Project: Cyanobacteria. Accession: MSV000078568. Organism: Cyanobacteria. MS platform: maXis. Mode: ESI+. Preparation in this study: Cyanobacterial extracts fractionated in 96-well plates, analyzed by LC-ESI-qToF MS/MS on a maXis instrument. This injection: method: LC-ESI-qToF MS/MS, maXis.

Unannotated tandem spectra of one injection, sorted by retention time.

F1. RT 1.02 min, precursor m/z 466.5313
226.9773[100]
158.9803[31]
372.9544[31]
394.2704[26]
128.9654[23]
235.1578[23]
379.7650[23]
463.8187[23]
240.9242[22]
250.9044[21]
464.3460[20]
308.9052[20]
462.0502[19]
113.1445[19]
463.3387[19]
240.9026[18]
360.9269[18]
383.1857[18]
441.9282[18]
160.9985[17]
295.9856[17]
463.4458[17]

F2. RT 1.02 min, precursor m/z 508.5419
256.2900[100]
429.2021[56]
174.9182[48]
226.9769[48]
433.2729[48]
274.3065[47]
284.3256[47]
144.1532[46]
304.9338[44]
398.4703[44]
205.0016[43]
254.9971[43]
266.3065[41]
310.9828[40]
450.1664[40]
285.3421[39]
102.0998[39]
174.0507[38]
382.4458[38]
399.1659[38]
427.1019[38]
447.8891[38]

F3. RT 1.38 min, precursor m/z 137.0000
116.0048[100]
106.9987[57]
125.0119[13]
97.9953[10]
108.0138[7]
116.9699[7]
115.8427[7]
129.0155[7]
98.9803[6]
134.9792[6]
119.9171[6]
137.0006[6]
135.0532[6]
107.9890[6]
115.9718[6]
133.0349[6]
122.0605[6]
90.9836[5]
99.9907[5]

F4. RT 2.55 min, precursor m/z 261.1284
261.1298[100]
234.1535[10]
258.2718[10]
176.9738[10]
162.9766[9]
181.9603[8]
154.9655[8]
220.9906[8]
214.9179[7]
214.9412[7]
182.1202[7]
184.9808[7]
220.0538[7]
179.9834[7]
239.0112[7]
166.9768[7]
236.9420[6]
128.1029[6]
217.0382[6]
259.1200[6]
259.1617[6]
196.9141[6]

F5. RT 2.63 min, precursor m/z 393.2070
393.2061[100]
312.3287[6]
179.0098[6]
343.8864[5]
310.9375[5]
167.0022[5]
313.2031[5]
140.0520[4]
168.8512[4]
240.9096[4]
273.9495[4]
207.0552[4]
371.2006[4]
149.0256[4]
313.9839[4]
156.8886[4]
200.9330[4]
234.9454[4]
351.9673[4]
256.0756[4]
296.0688[4]
301.0962[4]

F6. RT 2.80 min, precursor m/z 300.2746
300.2767[100]
140.1405[11]
251.0909[7]
235.1609[6]
275.2029[5]
283.9238[5]
240.8573[5]
209.1492[5]
192.0544[5]
240.9872[5]
248.0976[5]
292.2633[5]
222.0655[4]
125.0600[4]
238.9462[4]
184.0668[4]
200.8542[4]
263.7338[4]
257.9696[4]
247.0051[4]
215.1978[4]
232.1719[4]

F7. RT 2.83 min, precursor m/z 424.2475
424.2487[100]
422.2315[67]
406.2405[25]
404.2237[19]
374.2213[14]
388.2296[14]
294.1545[12]
224.1059[11]
421.2096[11]
254.1224[11]
409.2470[10]
308.1852[9]
153.0609[9]
196.0767[8]
204.1019[8]
185.0940[8]
386.2378[8]
151.0560[7]
171.1136[7]
353.0582[7]
405.2191[7]
91.0593[7]

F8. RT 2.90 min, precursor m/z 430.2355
430.2340[100]
143.0734[8]
261.1093[7]
319.0573[7]
320.0783[7]
410.1950[7]
342.9753[7]
392.2095[7]
209.0904[7]
205.1324[7]
236.0784[7]
282.9050[7]
108.0881[7]
392.1819[6]
272.8964[6]
241.1783[6]
313.1768[6]
360.1662[6]
229.1251[6]
316.0925[6]
341.4145[6]
387.1301[6]

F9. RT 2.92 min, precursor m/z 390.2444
390.2465[100]
372.2376[27]
376.2321[26]
373.2397[10]
358.2232[10]
140.0530[7]
97.0109[7]
374.2230[6]
283.9472[5]
114.0354[5]
165.0902[5]
388.1701[5]
225.0349[5]
296.9908[5]
314.0616[5]
276.1544[5]
163.0754[5]
241.0828[5]
149.0248[4]
167.0074[4]
259.0460[4]
366.1303[4]

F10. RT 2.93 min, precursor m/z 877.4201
470.1775[100]
472.1777[49]
371.1086[27]
471.1808[21]
452.1676[20]
353.0963[14]
454.1624[14]
473.1754[13]
307.1085[12]
436.1564[10]
355.1016[9]
474.1751[9]
434.1566[9]
373.1096[8]
372.1135[7]
354.0989[6]
453.1637[6]
375.1297[5]
269.0443[5]
455.1766[5]
389.1183[5]
438.2303[5]

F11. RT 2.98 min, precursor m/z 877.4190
470.1718[100]
472.1797[75]
468.1597[50]
369.0946[34]
452.1675[28]
371.1015[27]
454.1608[23]
471.1760[21]
469.1692[20]
339.0840[17]
451.1557[16]
271.0775[16]
473.1749[15]
355.0846[13]
720.2029[12]
488.2972[11]
373.1033[11]
510.2627[11]
263.1266[11]
450.1529[10]
519.3021[10]
634.8477[10]

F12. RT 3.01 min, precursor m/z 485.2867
413.2688[100]
485.2893[70]
470.2871[52]
412.2802[38]
483.2653[29]
199.1454[28]
296.2432[27]
439.0431[26]
338.2494[25]
254.1967[24]
397.2028[24]
448.3059[22]
331.9823[22]
337.2474[21]
432.2056[21]
438.0588[21]
185.1291[20]
336.1122[19]
346.7817[19]
182.0686[19]
455.6762[19]
444.6687[19]

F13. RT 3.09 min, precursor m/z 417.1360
417.1371[100]
415.2313[9]
264.0991[8]
190.9308[8]
262.9297[8]
277.0415[8]
240.8727[7]
386.1775[7]
269.1227[7]
159.0748[7]
149.0228[7]
167.1026[7]
179.0618[7]
390.2458[7]
402.2120[7]
404.0946[6]
271.1080[6]
315.1913[6]
387.1736[6]
220.1125[6]
220.0741[6]
385.1518[6]

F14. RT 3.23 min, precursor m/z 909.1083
465.0512[100]
467.0513[92]
429.0752[82]
469.0445[40]
466.0573[29]
431.0762[29]
468.0550[28]
430.0750[26]
460.2104[17]
393.1013[17]
395.0904[14]
357.1237[14]
462.2183[13]
468.1715[12]
452.1445[12]
433.0694[12]
469.1624[12]
461.2165[10]
450.1488[9]
394.1101[8]
432.0834[8]
427.0569[8]

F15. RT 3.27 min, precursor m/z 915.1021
467.0508[100]
469.0495[74]
431.0743[46]
468.0522[41]
465.0525[35]
474.2281[35]
429.0772[31]
432.0749[22]
433.0713[16]
395.0975[15]
466.0581[14]
471.0449[13]
470.0471[12]
357.1237[11]
393.0998[10]
475.2326[10]
434.0815[8]
470.1700[7]
430.0818[7]
329.1295[6]
140.0558[5]
394.1018[5]

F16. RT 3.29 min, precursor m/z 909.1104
465.0536[100]
467.0518[73]
469.0478[34]
429.0764[34]
466.0561[22]
431.0736[21]
468.0559[17]
393.0970[7]
357.1249[5]
470.0502[4]
433.0697[4]
430.0799[4]
460.2123[4]
450.1506[4]
471.0409[3]

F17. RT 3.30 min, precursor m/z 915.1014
474.2306[100]
467.0497[84]
431.0742[79]
469.0504[63]
429.0778[34]
475.2274[34]
470.0474[30]
357.1243[27]
468.0543[26]
432.0791[24]
466.0605[19]
470.1458[17]
322.1104[15]
430.0841[15]
433.0632[14]
471.0433[14]
465.0613[14]
393.1037[13]
473.2736[13]
472.1545[12]
477.2172[12]
394.0937[12]

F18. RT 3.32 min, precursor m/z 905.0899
465.0531[100]
429.0773[65]
467.0516[51]
431.0738[24]
430.0767[17]
466.0576[17]
357.1260[11]
463.0358[11]
460.2126[10]
393.1062[9]
469.0492[7]
317.0950[6]
458.1945[5]
465.1288[5]
459.1544[4]
461.2180[4]
495.1989[4]
191.0670[3]
333.1441[3]
236.9569[3]
447.1824[3]
592.2249[3]

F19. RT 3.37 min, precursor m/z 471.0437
469.0509[100]
431.0722[49]
433.0718[41]
395.1006[29]
468.0578[29]
432.0780[15]
393.0975[14]
440.2140[14]
430.0688[12]
396.0999[12]
457.1351[11]
454.1717[10]
454.2081[10]
179.0444[10]
469.2027[10]
259.9531[10]
359.1203[10]
402.2044[10]
125.0933[9]
339.1240[9]
377.0863[9]
386.1716[9]

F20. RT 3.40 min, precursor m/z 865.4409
444.2175[100]
445.2194[25]
446.2263[15]
447.2250[9]
356.2738[4]
750.3163[4]
863.5106[4]
426.2276[4]
363.9626[3]
780.8975[3]
321.1151[3]
189.8267[3]
765.3874[3]
288.8301[3]
377.0010[3]
430.2222[3]

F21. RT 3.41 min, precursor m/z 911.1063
467.0508[100]
465.0537[61]
431.0744[57]
429.0775[50]
469.0461[31]
468.0522[22]
466.0556[17]
430.0793[14]
357.1218[13]
432.0745[12]
433.0727[11]
393.0951[8]
470.0513[8]
471.0458[6]
395.1019[6]
288.0865[3]
450.1507[3]
179.0603[3]
329.1313[3]

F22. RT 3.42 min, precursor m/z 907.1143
465.0527[100]
429.0762[79]
467.0514[73]
431.0732[41]
469.0478[18]
468.0488[17]
393.0997[15]
466.0569[15]
430.0806[13]
357.1279[10]
432.0755[10]
470.0447[7]
463.0352[5]
460.2207[5]
468.1422[5]
484.1515[4]
486.1508[4]
305.0872[4]
433.0691[4]
444.2150[4]
461.2157[4]
191.0681[3]

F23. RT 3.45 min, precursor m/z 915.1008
467.0528[100]
431.0744[53]
469.0458[51]
429.0748[44]
465.0547[38]
468.0521[35]
433.0721[35]
471.0417[25]
339.1103[24]
474.2428[20]
393.1039[18]
444.2211[16]
466.0534[15]
470.0454[13]
432.0832[11]
282.9954[10]
357.1292[10]
208.0414[10]
249.1394[10]
450.1751[9]
470.3963[9]
861.4129[9]

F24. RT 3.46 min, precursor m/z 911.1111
467.0493[100]
429.0777[74]
431.0736[61]
469.0494[51]
465.0532[45]
430.0743[36]
468.0525[31]
357.1223[22]
433.0730[20]
470.0481[18]
330.1395[16]
468.1487[16]
466.0556[13]
471.0479[12]
432.0719[10]
395.1117[9]
393.0952[9]
249.0597[8]
466.8359[8]
761.3683[7]
804.9938[7]
339.1201[7]

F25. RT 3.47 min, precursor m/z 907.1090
465.0527[100]
467.0524[90]
429.0750[66]
431.0751[42]
466.0587[42]
430.0772[23]
432.0838[23]
357.1220[22]
469.0468[22]
395.0935[15]
468.0572[14]
460.2121[12]
484.1606[12]
486.1593[12]
424.1800[10]
466.1469[10]
443.3021[10]
429.1415[9]
140.0515[9]
217.1257[8]
391.0950[8]
250.0700[8]

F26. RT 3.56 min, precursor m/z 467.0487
429.0771[100]
465.0560[69]
467.0534[50]
431.0751[50]
395.1007[17]
430.0812[15]
433.0694[14]
393.1001[12]
140.0526[11]
434.0704[10]
432.0717[9]
357.1255[9]
262.0916[7]
249.0674[7]
246.0867[6]
404.1859[6]
409.0735[6]
298.1157[5]
287.1287[5]
453.0560[5]
183.0564[5]
124.0230[5]

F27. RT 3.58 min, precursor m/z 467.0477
467.0529[100]
429.0777[94]
431.0751[90]
465.0537[71]
430.0786[50]
393.1028[25]
432.0833[22]
418.2046[21]
433.0684[19]
436.2258[12]
249.0643[11]
409.0749[11]
393.8791[10]
309.9912[9]
337.1885[9]
107.9731[9]
280.1055[9]
295.1625[9]
153.0514[8]
160.0805[8]
165.0920[8]
232.0750[8]

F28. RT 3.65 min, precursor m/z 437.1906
437.1944[100]
423.0450[12]
388.1906[10]
406.2099[9]
420.2196[8]
161.0995[7]
140.0499[7]
109.0983[5]
407.2135[5]
404.1952[5]
222.9058[5]
153.0638[4]
186.9538[4]
235.0984[4]
253.1135[4]
337.4007[4]
358.2386[4]
372.0416[4]
404.2312[4]
240.9317[4]
248.0731[4]
284.0013[4]

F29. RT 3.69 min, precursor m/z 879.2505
437.1915[100]
438.1965[35]
439.1960[11]
815.0928[6]
433.0545[5]
768.7333[5]
428.1733[5]
453.1636[5]
422.2273[5]
167.0716[5]
233.1126[5]
556.7738[5]
393.4679[5]
706.9864[5]
733.7881[4]
397.9134[4]
654.7922[4]
745.9349[4]
364.0767[4]
549.0201[4]
241.1351[4]
341.2601[4]

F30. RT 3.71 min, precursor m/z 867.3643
453.1655[100]
454.1695[30]
455.1668[12]
437.1922[9]
438.1908[8]
456.1692[5]

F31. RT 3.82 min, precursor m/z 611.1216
611.1257[100]
609.1297[83]
140.0530[76]
409.0671[58]
411.0641[52]
252.9949[40]
254.9897[31]
593.1116[31]
183.0575[29]
413.0597[24]
591.1204[23]
594.1183[20]
153.0462[16]
256.9858[14]
453.0570[13]
412.0657[13]
455.0493[13]
253.0985[11]
595.1091[11]
142.0458[10]
438.1916[10]
181.0401[10]

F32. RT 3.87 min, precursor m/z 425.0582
425.0609[100]
140.0518[43]
172.9315[31]
242.9891[29]
146.9335[26]
131.0256[24]
240.9947[22]
144.9384[14]
423.2313[14]
108.9589[14]
174.9295[13]
268.9917[13]
404.2203[12]
405.2265[11]
270.9893[11]
372.1978[11]
252.9392[11]
302.8949[9]
130.0290[9]
278.1258[9]
377.0287[9]
422.8005[9]

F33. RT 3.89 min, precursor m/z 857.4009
437.1918[100]
438.1945[22]
733.2285[10]
382.2478[10]
408.9498[9]
724.2729[9]
592.7726[9]
640.0430[8]
719.8666[8]
762.8857[8]
288.9185[8]
171.0775[8]
325.0182[8]
414.8952[8]
470.9217[8]
853.2098[8]
431.2390[7]
439.2018[7]
218.1359[7]
690.1090[7]
778.7482[7]
543.7968[7]

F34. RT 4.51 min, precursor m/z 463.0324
461.0370[100]
463.0338[94]
140.0523[80]
425.0602[44]
427.0558[32]
99.0122[20]
353.1069[19]
426.0492[18]
327.9255[17]
428.0659[15]
429.0528[15]
292.1532[14]
407.0385[14]
432.8211[14]
124.9704[13]
370.8351[13]
292.9054[13]
405.9111[13]
430.9105[13]
203.9108[12]
142.0480[12]
157.0851[12]

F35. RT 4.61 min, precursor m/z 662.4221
662.4218[100]
557.7544[7]
635.0059[7]
356.1830[6]
525.8375[6]
340.1977[6]
402.1395[6]
433.2358[6]
202.0822[6]
516.3568[6]
320.9006[6]
334.9691[6]
390.0519[6]
401.1225[6]
192.1365[5]
355.1734[5]
413.2496[5]
558.8171[5]
167.0095[5]
416.8499[5]
371.1576[5]
614.1331[5]

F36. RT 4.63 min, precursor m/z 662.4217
662.4233[100]
413.2500[12]
417.2968[9]
357.1751[8]
142.0514[8]
226.9519[8]
582.7545[8]
221.1345[7]
383.1457[7]
619.3569[7]
574.1440[7]
301.1680[7]
140.0531[7]
158.9689[7]
273.1589[7]
601.0554[7]
100.0221[6]
214.0192[6]
397.2180[6]
586.7873[6]
359.2882[6]
361.0595[6]

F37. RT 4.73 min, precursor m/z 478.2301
478.2329[100]
476.3474[9]
250.1805[6]
363.2659[3]
251.1823[2]
249.1685[2]
140.0476[1]
416.7332[1]
374.9177[1]
204.0708[1]
476.2921[1]
445.3368[1]
369.1370[1]
474.3478[1]
363.1396[1]
313.9135[1]
472.3518[1]
196.1388[1]
272.9755[1]
362.2603[1]
364.2683[1]
430.6685[1]

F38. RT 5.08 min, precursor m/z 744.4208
676.4426[100]
677.4456[40]
678.4508[18]
679.4562[18]
742.4164[16]
161.0665[13]
676.1279[11]
134.0352[10]
623.7699[10]
275.0214[10]
125.0622[10]
356.8831[10]
388.8868[10]
396.2285[10]
134.1020[9]
326.1924[9]
586.8184[9]
694.4550[9]
193.0818[9]
741.0846[9]
659.0878[8]
740.2885[8]

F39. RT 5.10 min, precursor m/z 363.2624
363.2628[100]
250.1808[80]
340.2161[17]
339.7103[16]
251.1866[11]
346.7106[11]
222.1856[8]
361.2324[7]
286.3072[7]
250.0333[7]
108.0383[6]
140.0523[6]
338.7020[5]
348.7223[5]
115.0618[5]
194.2305[5]
285.2424[5]
220.1739[5]
119.0839[5]
318.0623[5]
351.6979[5]
234.1495[5]

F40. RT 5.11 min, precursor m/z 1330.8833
676.4395[100]
677.4419[47]
678.4470[12]

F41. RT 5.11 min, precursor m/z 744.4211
676.4367[100]
677.4459[44]
692.4124[14]
678.4454[10]
696.4301[8]
427.2686[7]
380.9133[7]
495.3395[6]
674.4297[6]
197.0446[6]
744.4199[5]
698.4498[5]
661.5508[5]
695.4168[5]
635.8340[5]
417.1671[5]
676.0587[5]
352.1497[5]
694.4251[5]
701.4665[5]
397.2104[4]
504.3357[4]

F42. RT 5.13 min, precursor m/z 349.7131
347.2072[100]
347.7081[28]
346.7065[26]
349.7108[9]
348.2043[8]
134.0955[5]
197.1356[4]
289.1555[4]
318.6640[4]
347.0558[3]
172.0716[3]
244.1352[3]

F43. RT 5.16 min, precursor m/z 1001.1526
673.4311[100]
673.9338[74]
674.4344[26]
675.4337[15]
346.7048[13]
250.1854[9]
676.4486[8]
674.9361[8]
675.9226[7]
347.2145[6]
673.8600[6]
681.9142[5]
673.3286[5]
349.7101[5]
673.6736[4]
612.8726[4]
347.2054[4]
674.2739[4]
678.1207[4]
348.7112[4]
561.8568[4]
673.5662[4]

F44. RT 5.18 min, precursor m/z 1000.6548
673.9329[100]
673.4333[82]
674.4345[49]
674.9348[17]
346.7025[14]
676.4482[6]
675.4324[5]
415.0117[4]
824.3676[4]
952.3198[3]

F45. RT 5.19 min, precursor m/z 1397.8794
676.4393[100]
677.4405[42]
745.4268[29]
744.4261[29]
678.4410[15]
693.4088[14]
746.4296[11]
738.4111[11]
739.4058[10]
692.4056[9]
679.4431[7]
716.4249[6]
676.5816[6]
740.4070[6]
698.4186[5]
755.3962[5]
678.1510[5]
673.4070[5]
742.1883[5]
696.3929[4]
963.2518[4]
366.8954[4]

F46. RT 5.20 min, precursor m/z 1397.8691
676.4401[100]
677.4440[53]
744.4241[46]
745.4323[40]
738.4072[24]
693.4069[20]
678.4448[14]
740.4177[11]
699.4139[11]
692.4025[10]
698.4203[10]
739.4191[9]
679.4587[7]
741.4214[7]
1351.8866[7]
746.4340[6]
133.9819[6]
591.3137[5]
734.4020[5]
694.4132[5]
553.5800[5]
588.5538[5]

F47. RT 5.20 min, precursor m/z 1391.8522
676.4362[100]
738.4130[95]
692.4010[88]
693.4039[47]
739.4097[47]
677.4429[37]
744.4231[36]
745.4249[19]
741.4160[13]
740.4113[12]
734.3936[10]
515.2997[9]
738.5029[8]
257.2709[8]
201.0992[7]
434.6831[7]
694.4073[7]
715.6902[7]
743.4548[7]
746.4321[7]
709.4271[6]
737.1906[6]

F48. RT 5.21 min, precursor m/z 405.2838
346.7054[100]
347.2069[43]
347.7049[18]
142.0859[15]
161.1065[14]
185.0993[11]
247.1109[11]
214.1302[11]
221.1141[10]
329.1961[10]
183.0177[10]
317.6711[10]
252.0942[10]
234.1375[10]
162.9786[10]
229.0827[10]
349.1984[9]
349.7043[9]
175.0722[9]
348.7018[9]
142.1085[9]
318.1654[9]

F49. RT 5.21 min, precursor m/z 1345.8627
692.4127[100]
693.4148[62]
694.4171[24]
676.4449[21]
695.4085[18]
678.4341[11]
673.4537[9]
882.3071[8]
689.4363[8]
677.4468[8]
660.9575[7]
661.8071[6]
698.4237[6]
689.9453[6]
695.0723[6]
710.3072[6]
689.3965[5]
695.1772[5]
1004.5992[5]
1215.1444[5]
699.4348[5]
688.4376[5]

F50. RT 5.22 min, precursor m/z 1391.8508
676.4410[100]
738.4111[77]
739.4161[50]
692.4035[48]
677.4390[33]
744.4280[27]
693.4043[17]
678.4441[15]
740.4132[12]
746.4567[11]
745.2773[10]
745.4224[10]
729.3742[9]
1047.7886[9]
739.0643[9]
613.2076[8]
700.3770[8]
734.3919[8]
692.3369[8]
738.7180[8]
880.3170[8]
502.7780[8]

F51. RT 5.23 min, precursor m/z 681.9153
678.4462[100]
679.4486[35]
677.4473[11]
355.1878[5]
354.6974[5]
250.1802[4]
428.2738[4]

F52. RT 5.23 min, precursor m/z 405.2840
346.7052[100]
347.2098[43]
142.0858[14]
347.7049[13]
114.0906[12]
196.1381[10]
211.1125[10]
393.2113[9]
197.0952[9]
217.1286[9]
168.0660[9]
379.2301[8]
153.0413[8]
275.1696[8]
368.6743[8]
98.0045[8]
260.1391[8]
348.7006[8]
379.1487[8]
157.0980[8]
250.1833[8]
403.1746[7]

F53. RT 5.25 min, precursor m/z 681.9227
678.4445[100]
679.4515[41]
676.4319[11]
354.6977[10]
677.4338[7]
346.7039[6]
283.1090[6]
532.2052[6]
363.2529[6]
385.2097[6]
251.1883[5]
585.7667[5]
394.1507[5]
196.0766[5]
340.1835[5]
267.1312[5]
661.7817[5]
413.1370[5]
381.8774[5]
566.7160[5]
600.8222[4]
662.8674[4]

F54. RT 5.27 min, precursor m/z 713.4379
713.4439[100]
387.2393[11]
585.9012[11]
337.2021[10]
656.0294[9]
226.9594[9]
176.0346[9]
630.1165[9]
636.2206[9]
467.2082[8]
540.8293[8]
592.7614[8]
246.1202[8]
135.0482[8]
638.2301[8]
196.1295[8]
707.7529[8]
544.8075[7]
157.0803[7]
384.1190[7]
528.2595[7]
709.4937[7]

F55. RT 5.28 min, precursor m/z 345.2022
294.1676[100]
289.1620[90]
228.1208[76]
343.6934[76]
206.0867[66]
282.1807[61]
203.1163[57]
193.0840[56]
233.1336[55]
203.0903[54]
237.1316[54]
196.1295[53]
219.1004[52]
304.1599[51]
258.1526[50]
207.0979[49]
318.8579[49]
206.0596[48]
252.1447[48]
157.0654[47]
211.1177[47]
251.7372[47]

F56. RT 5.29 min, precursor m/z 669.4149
669.4185[100]
250.1789[22]
347.2136[19]
346.7097[14]
248.1611[14]
184.1152[12]
291.2025[12]
361.2515[11]
608.6084[10]
476.3453[10]
489.3481[10]
362.8814[9]
140.0545[9]
415.0729[9]
478.8179[9]
645.2988[9]
145.1039[9]
597.7533[9]
528.7861[8]
362.2600[8]
510.3024[8]
276.8888[8]

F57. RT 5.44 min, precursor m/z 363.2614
361.2349[100]
250.1810[11]
363.2655[11]
251.1855[5]
226.9481[4]
348.2847[3]

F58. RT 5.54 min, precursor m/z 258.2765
258.2794[100]
256.2632[10]
240.2692[8]
256.2995[8]
174.1074[6]
141.0489[6]
180.9909[6]
168.0864[5]
207.1727[5]
127.1494[5]
183.0879[5]
125.1333[5]
195.1027[5]
91.0537[5]
121.0992[5]
185.9724[5]
197.9735[5]
220.0917[5]
179.9643[5]
191.0214[5]
174.1310[5]
183.0098[5]

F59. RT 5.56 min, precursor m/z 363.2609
361.2354[100]
250.1829[19]
363.2620[17]
339.7117[6]
295.0431[6]
175.0070[5]
214.0349[5]
249.0772[5]
226.9461[5]
174.0316[5]
243.0741[5]
250.0927[5]
279.8879[5]
87.9047[5]
222.1904[5]
322.0725[5]
361.1135[5]
348.7201[4]
281.9626[4]
315.9059[4]
329.7138[4]
187.0028[4]

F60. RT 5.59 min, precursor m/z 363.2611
361.2343[100]
363.2617[22]
250.1784[9]
251.1833[8]
226.9509[7]
222.1846[7]
251.9872[7]
158.9670[6]
305.9503[5]
209.1654[5]
297.9106[5]
303.8306[5]
244.0831[5]
244.1328[5]
251.0152[5]
331.0552[5]
339.7070[5]
291.0873[5]
307.0059[5]
322.9761[5]
360.9586[5]
292.1068[5]

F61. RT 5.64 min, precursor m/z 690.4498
690.4571[100]
243.9431[17]
208.0816[9]
438.8885[9]
506.3677[9]
422.8614[8]
608.4173[8]
226.9532[8]
288.9182[8]
551.8589[8]
273.0872[8]
472.7886[7]
316.9424[7]
427.0540[7]
334.9990[7]
496.2887[7]
525.2959[7]
576.2981[7]
431.1352[7]
597.7341[7]
687.1368[7]
173.9367[6]

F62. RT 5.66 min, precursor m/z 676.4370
676.4431[100]
427.2678[5]
425.2188[3]
226.9474[3]
583.1900[2]
646.9145[2]
546.2646[2]
111.0673[2]
463.0354[2]
502.8329[2]
193.1180[2]
425.0424[2]
468.3089[2]
589.6766[2]
283.1502[2]
632.7444[2]
673.4305[2]
674.2691[2]
307.1495[2]
582.7767[2]
601.8297[2]
611.0922[2]

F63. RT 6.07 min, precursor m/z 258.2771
258.2790[100]
256.2978[22]
256.2647[12]
111.0817[6]
252.2147[6]
253.9655[5]
211.2052[5]
238.1224[5]
219.0714[5]
50.0770[5]
114.0864[5]
184.0101[5]
196.7686[5]
243.8748[5]
248.8287[5]
180.1433[4]
240.2677[4]
77.8944[4]
234.9333[4]
143.0926[4]
159.1375[4]
165.1276[4]
